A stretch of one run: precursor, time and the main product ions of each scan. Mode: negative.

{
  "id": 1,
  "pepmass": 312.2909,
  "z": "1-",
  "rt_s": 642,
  "moz": [119.0334, 264.2708, 274.8854, 312.2936],
  "rel_int": [361, 999, 472, 950]
}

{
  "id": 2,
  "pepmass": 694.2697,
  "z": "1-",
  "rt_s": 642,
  "moz": [263.1642, 330.2907, 677.4425],
  "rel_int": [833, 636, 999]
}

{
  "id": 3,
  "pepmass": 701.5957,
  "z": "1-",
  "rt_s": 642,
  "moz": [312.2918, 641.5721, 642.5750, 643.5743],
  "rel_int": [40, 999, 504, 138]
}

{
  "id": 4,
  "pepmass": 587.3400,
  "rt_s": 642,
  "moz": [112.9842, 126.9039, 255.2334, 255.2615, 256.2392, 533.3527, 534.3523, 585.4940],
  "rel_int": [152, 285, 895, 124, 178, 999, 353, 660]
}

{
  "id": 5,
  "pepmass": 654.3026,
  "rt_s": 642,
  "moz": [112.9858, 118.9934, 162.9826, 304.9998, 312.2925, 313.2970, 534.2997],
  "rel_int": [999, 288, 780, 55, 479, 66, 55]
}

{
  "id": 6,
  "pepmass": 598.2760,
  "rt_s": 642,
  "moz": [126.9053, 533.3531, 534.3505, 535.3494, 536.3547],
  "rel_int": [240, 999, 273, 305, 136]
}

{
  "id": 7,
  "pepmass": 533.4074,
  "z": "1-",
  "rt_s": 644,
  "moz": [473.3839, 474.3873, 475.3878],
  "rel_int": [999, 390, 66]
}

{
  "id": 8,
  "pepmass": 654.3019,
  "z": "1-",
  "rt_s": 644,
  "moz": [112.9854, 118.9924, 162.9819, 163.9838, 312.2905, 313.2943, 535.3000],
  "rel_int": [140, 499, 999, 39, 396, 82, 34]
}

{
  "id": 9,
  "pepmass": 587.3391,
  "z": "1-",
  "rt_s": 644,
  "moz": [112.9828, 126.9056, 255.2351, 256.2340, 533.3505, 534.3524, 535.3462, 585.4896],
  "rel_int": [147, 152, 470, 130, 999, 437, 205, 648]
}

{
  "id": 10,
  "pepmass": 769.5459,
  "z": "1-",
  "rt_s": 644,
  "moz": [126.9050, 127.0011, 275.2045, 443.3575, 769.5478],
  "rel_int": [999, 36, 32, 43, 382]
}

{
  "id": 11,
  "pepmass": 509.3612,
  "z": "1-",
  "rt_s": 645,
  "moz": [363.1841],
  "rel_int": [999]
}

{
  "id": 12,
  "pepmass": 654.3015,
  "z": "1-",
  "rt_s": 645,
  "moz": [112.9860, 118.9924, 162.9828, 312.2919, 313.2957, 534.3060],
  "rel_int": [180, 620, 999, 352, 32, 67]
}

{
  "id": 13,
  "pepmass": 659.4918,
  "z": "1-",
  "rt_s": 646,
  "moz": [126.9023, 269.2476, 270.2514, 282.9782, 312.2893, 329.2922, 534.3585, 598.2823, 657.4781, 659.4928],
  "rel_int": [124, 839, 280, 95, 150, 81, 87, 93, 113, 999]
}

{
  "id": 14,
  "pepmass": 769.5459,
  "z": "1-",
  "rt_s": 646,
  "moz": [126.9049, 175.0248, 255.2356, 275.2037, 769.5449],
  "rel_int": [999, 39, 31, 52, 452]
}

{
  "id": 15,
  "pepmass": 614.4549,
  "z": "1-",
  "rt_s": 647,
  "moz": [363.1847, 531.3697, 534.3540, 535.3468, 536.3490, 578.4783, 579.4783, 596.3176, 601.4396, 614.4492],
  "rel_int": [365, 238, 888, 999, 312, 751, 349, 206, 296, 349]
}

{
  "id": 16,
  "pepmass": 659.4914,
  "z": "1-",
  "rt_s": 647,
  "moz": [126.9048, 255.2288, 269.2484, 270.2503, 534.2762, 578.2647, 579.2800, 598.2773, 611.3325, 612.3375, 622.2644, 643.5626, 657.4719, 659.4888],
  "rel_int": [102, 75, 518, 63, 60, 55, 57, 79, 61, 61, 55, 132, 63, 999]
}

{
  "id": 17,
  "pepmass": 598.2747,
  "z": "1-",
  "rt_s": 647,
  "moz": [163.1011, 282.9803, 403.3481, 532.3644, 533.1699, 533.3518, 534.2724, 534.3449, 535.3497, 536.3501, 598.2720],
  "rel_int": [45, 124, 54, 43, 43, 999, 54, 387, 199, 48, 59]
}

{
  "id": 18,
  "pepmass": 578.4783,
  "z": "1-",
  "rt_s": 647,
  "moz": [282.9849, 336.2893, 533.3505, 542.4401],
  "rel_int": [999, 366, 749, 400]
}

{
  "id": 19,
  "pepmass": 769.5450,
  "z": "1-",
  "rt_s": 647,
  "moz": [126.9044, 127.0026, 227.2029, 275.2006, 277.2162, 297.2446, 301.2162, 312.2931, 513.3041, 710.5242, 769.5458],
  "rel_int": [999, 66, 58, 284, 92, 64, 66, 60, 58, 86, 798]
}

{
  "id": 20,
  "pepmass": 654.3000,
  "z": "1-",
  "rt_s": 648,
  "moz": [112.9857, 118.9922, 162.9820, 163.9866, 312.2903, 313.2870, 313.2997, 610.3333, 640.3295],
  "rel_int": [57, 656, 999, 71, 493, 71, 187, 45, 41]
}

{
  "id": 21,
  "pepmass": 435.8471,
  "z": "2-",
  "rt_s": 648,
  "moz": [435.2984],
  "rel_int": [999]
}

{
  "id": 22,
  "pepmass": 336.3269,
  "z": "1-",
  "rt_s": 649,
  "moz": [336.3262],
  "rel_int": [999]
}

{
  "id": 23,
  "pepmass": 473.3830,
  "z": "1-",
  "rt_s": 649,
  "moz": [173.8191, 219.0882, 219.1620, 387.2763, 387.3021, 457.3401, 457.3555, 473.3841],
  "rel_int": [32, 156, 35, 146, 33, 32, 62, 999]
}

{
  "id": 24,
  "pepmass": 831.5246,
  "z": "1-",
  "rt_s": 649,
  "moz": [126.9039, 235.0840, 249.1860, 250.1874, 253.0910, 275.2017, 276.2025, 277.2177, 278.2196, 301.2185, 302.2241, 511.2856, 513.3057, 514.3090, 771.4985, 785.6711, 786.6694],
  "rel_int": [31, 44, 78, 54, 50, 999, 128, 931, 128, 122, 31, 68, 152, 69, 56, 76, 90]
}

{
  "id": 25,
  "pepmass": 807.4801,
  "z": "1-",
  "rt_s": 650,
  "moz": [126.9037, 163.0433, 247.1682, 249.1872, 277.2153, 516.3239, 707.6760, 805.4616, 807.4785],
  "rel_int": [599, 150, 230, 140, 286, 150, 166, 156, 999]
}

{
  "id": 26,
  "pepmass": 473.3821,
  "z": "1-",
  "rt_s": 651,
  "moz": [219.0867, 387.2709, 445.2334, 457.3365, 457.3524, 473.3840],
  "rel_int": [61, 65, 23, 37, 49, 999]
}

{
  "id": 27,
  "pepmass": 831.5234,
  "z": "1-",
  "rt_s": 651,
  "moz": [126.9050, 235.0828, 249.1850, 250.1888, 251.2009, 253.0917, 275.2017, 276.2041, 277.2174, 278.2190, 301.2164, 302.2203, 511.2865, 513.3046, 514.3150, 537.3043, 785.6618, 786.6688],
  "rel_int": [37, 45, 86, 36, 99, 43, 999, 149, 759, 159, 233, 57, 88, 182, 54, 41, 83, 51]
}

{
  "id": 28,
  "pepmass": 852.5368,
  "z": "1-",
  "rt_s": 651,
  "moz": [126.9042, 253.0906, 255.2336, 303.2299, 317.2135, 491.3219, 492.3219, 535.2941, 701.5432, 791.5339, 852.5410],
  "rel_int": [759, 253, 362, 284, 781, 576, 327, 166, 179, 388, 999]
}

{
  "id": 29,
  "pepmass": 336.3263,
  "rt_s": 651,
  "moz": [336.3254],
  "rel_int": [999]
}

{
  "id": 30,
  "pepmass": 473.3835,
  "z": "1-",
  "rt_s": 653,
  "moz": [219.0838, 219.0866, 220.1032, 387.2725, 457.3557, 458.3560, 473.3844],
  "rel_int": [55, 55, 42, 49, 111, 52, 999]
}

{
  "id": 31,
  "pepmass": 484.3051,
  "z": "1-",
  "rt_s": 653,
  "moz": [341.2434],
  "rel_int": [999]
}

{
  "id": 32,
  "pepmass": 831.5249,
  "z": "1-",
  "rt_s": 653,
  "moz": [126.9043, 171.1374, 249.1853, 251.2019, 252.2039, 275.2012, 276.2034, 277.2169, 278.2194, 301.2170, 302.2205, 487.2857, 513.3055, 531.3718, 771.5063, 772.5109, 785.6680, 786.6717],
  "rel_int": [112, 57, 161, 460, 57, 825, 156, 598, 87, 999, 319, 65, 103, 76, 57, 59, 157, 90]
}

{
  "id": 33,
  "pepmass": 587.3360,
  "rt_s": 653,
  "moz": [121.0682, 255.2316, 256.2354, 533.3511, 534.3516, 585.4911],
  "rel_int": [122, 206, 106, 999, 295, 103]
}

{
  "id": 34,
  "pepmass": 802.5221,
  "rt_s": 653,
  "moz": [126.9027, 243.2162, 255.2326, 270.2507, 281.2424, 281.2495, 412.4398, 417.2452, 740.5139, 800.5864, 802.5236],
  "rel_int": [121, 80, 260, 108, 116, 80, 112, 93, 80, 97, 999]
}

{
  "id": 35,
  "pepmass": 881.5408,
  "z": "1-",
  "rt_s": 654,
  "moz": [126.9045, 301.2165, 302.2202, 537.3057, 538.3087],
  "rel_int": [36, 999, 264, 114, 50]
}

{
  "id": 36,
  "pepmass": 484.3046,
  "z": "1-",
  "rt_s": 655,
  "moz": [126.9026, 312.2945],
  "rel_int": [999, 648]
}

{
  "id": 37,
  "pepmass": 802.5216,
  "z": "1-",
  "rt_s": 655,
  "moz": [126.9042, 255.2335, 281.2498, 282.2496, 391.2238, 417.2344, 800.4842, 802.5192],
  "rel_int": [724, 159, 94, 108, 231, 123, 94, 999]
}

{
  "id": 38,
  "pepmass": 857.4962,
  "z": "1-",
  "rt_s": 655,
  "moz": [126.9058, 199.1673, 214.8369, 255.2332, 301.2177, 303.2210, 305.2071, 729.4084, 779.5389, 797.5433, 857.4876],
  "rel_int": [401, 175, 312, 418, 269, 201, 209, 222, 196, 397, 999]
}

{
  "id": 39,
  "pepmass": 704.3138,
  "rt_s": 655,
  "moz": [312.2896, 313.2876, 641.5726, 642.5742, 643.5734, 644.5709],
  "rel_int": [101, 31, 158, 999, 496, 164]
}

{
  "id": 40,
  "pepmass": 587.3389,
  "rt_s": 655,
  "moz": [112.9861, 159.0611, 255.2347, 533.3478, 534.3502, 535.3465],
  "rel_int": [119, 122, 321, 999, 478, 225]
}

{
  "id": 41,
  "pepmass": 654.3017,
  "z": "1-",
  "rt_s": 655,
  "moz": [115.0188, 145.0272, 162.9830, 171.0085, 189.0201, 312.2902, 313.2943, 484.3053, 485.3100],
  "rel_int": [38, 128, 79, 100, 202, 999, 164, 330, 105]
}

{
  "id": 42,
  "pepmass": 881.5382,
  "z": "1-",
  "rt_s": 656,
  "moz": [126.9058, 301.2171, 302.2201, 537.3060],
  "rel_int": [36, 999, 185, 97]
}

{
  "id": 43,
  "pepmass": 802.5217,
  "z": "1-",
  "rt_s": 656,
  "moz": [126.9049, 255.2258, 281.2487, 391.2205, 473.3795, 802.5219],
  "rel_int": [653, 114, 171, 141, 117, 999]
}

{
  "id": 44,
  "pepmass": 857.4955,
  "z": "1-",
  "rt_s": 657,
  "moz": [126.9050, 275.2009, 301.2207, 305.2147, 448.3766, 491.3226, 797.5453, 857.4896],
  "rel_int": [523, 243, 261, 238, 224, 252, 219, 999]
}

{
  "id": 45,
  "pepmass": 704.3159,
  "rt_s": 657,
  "moz": [312.2905, 313.2899, 641.5703, 642.5737, 643.5736, 644.5742, 645.5803],
  "rel_int": [96, 34, 112, 999, 496, 151, 39]
}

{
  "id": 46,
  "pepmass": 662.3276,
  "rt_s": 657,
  "moz": [126.9057, 152.9932, 312.2866, 363.1843, 364.1875, 450.2899, 531.3645, 531.3704, 601.4528, 617.4781, 618.4808, 660.4876],
  "rel_int": [236, 200, 208, 306, 224, 204, 563, 440, 294, 999, 428, 334]
}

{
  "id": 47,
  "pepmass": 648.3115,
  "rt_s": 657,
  "moz": [283.2645, 295.2309],
  "rel_int": [999, 999]
}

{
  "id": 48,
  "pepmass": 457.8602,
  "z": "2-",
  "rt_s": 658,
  "moz": [126.9022, 356.3159, 358.2929, 411.2605, 429.8492],
  "rel_int": [592, 493, 999, 506, 863]
}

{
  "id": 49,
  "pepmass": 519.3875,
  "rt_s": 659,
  "moz": [143.0905, 473.3845, 474.3858, 475.3861],
  "rel_int": [49, 999, 491, 114]
}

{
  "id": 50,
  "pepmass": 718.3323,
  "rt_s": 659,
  "moz": [312.2905, 313.2943, 314.2949],
  "rel_int": [999, 184, 31]
}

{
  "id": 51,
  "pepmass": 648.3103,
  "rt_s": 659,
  "moz": [126.9056, 310.2403, 552.4666],
  "rel_int": [999, 716, 686]
}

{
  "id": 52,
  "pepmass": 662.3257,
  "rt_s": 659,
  "moz": [331.2799, 363.1834, 531.3686, 532.3697, 601.4517, 601.4828, 617.4793, 618.4894],
  "rel_int": [129, 484, 295, 340, 373, 120, 999, 427]
}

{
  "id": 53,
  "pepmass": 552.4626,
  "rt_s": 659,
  "moz": [310.2368, 311.2408, 533.3491, 534.3507, 535.3493],
  "rel_int": [999, 240, 682, 273, 248]
}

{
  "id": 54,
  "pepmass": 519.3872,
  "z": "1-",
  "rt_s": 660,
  "moz": [113.0135, 219.0806, 405.2750, 457.3595, 459.3293, 473.3842, 474.3862, 475.3888],
  "rel_int": [48, 53, 53, 55, 50, 999, 577, 68]
}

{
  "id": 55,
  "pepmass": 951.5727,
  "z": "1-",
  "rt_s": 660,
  "moz": [126.9049, 311.2886, 313.0804, 473.3872, 514.9593, 617.4684, 915.5948, 951.5703],
  "rel_int": [713, 259, 86, 67, 89, 77, 72, 999]
}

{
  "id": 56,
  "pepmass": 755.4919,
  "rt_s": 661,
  "moz": [112.9847, 227.2010, 228.2041, 249.1849, 250.1875, 253.0925, 449.2901, 463.2942, 485.2745, 594.3260, 695.4743, 696.4727, 701.5525, 738.3851],
  "rel_int": [266, 839, 175, 999, 91, 65, 81, 210, 67, 65, 70, 67, 100, 96]
}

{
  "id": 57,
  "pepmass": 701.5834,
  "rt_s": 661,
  "moz": [641.5708, 642.5739, 643.5755],
  "rel_int": [999, 501, 135]
}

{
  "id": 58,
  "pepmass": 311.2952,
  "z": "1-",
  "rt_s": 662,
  "moz": [232.9251, 311.2957],
  "rel_int": [28, 999]
}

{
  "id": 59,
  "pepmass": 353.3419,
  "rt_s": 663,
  "moz": [353.3419],
  "rel_int": [999]
}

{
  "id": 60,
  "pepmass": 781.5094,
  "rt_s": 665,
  "moz": [126.9055, 249.1855, 250.1896, 251.2029, 253.2174, 254.2197, 305.1920, 473.3876, 485.2735, 486.2815, 489.3067, 490.3150, 617.4844, 618.4849, 701.5424, 702.5431, 721.4904, 722.4865],
  "rel_int": [116, 833, 146, 67, 999, 185, 52, 67, 62, 60, 169, 69, 42, 44, 119, 47, 89, 47]
}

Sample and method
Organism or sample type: Asparagopsis taxiformis
MS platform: Bruker timsTOF
Preparation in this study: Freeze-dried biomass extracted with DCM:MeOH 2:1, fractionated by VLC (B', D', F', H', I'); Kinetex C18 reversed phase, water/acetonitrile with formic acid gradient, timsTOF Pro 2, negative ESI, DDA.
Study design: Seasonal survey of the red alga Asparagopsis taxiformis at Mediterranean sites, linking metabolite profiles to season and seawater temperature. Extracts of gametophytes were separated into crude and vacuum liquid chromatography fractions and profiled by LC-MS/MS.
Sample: sampling year: 2021; time: Summer; material: gametophyte thalli
Data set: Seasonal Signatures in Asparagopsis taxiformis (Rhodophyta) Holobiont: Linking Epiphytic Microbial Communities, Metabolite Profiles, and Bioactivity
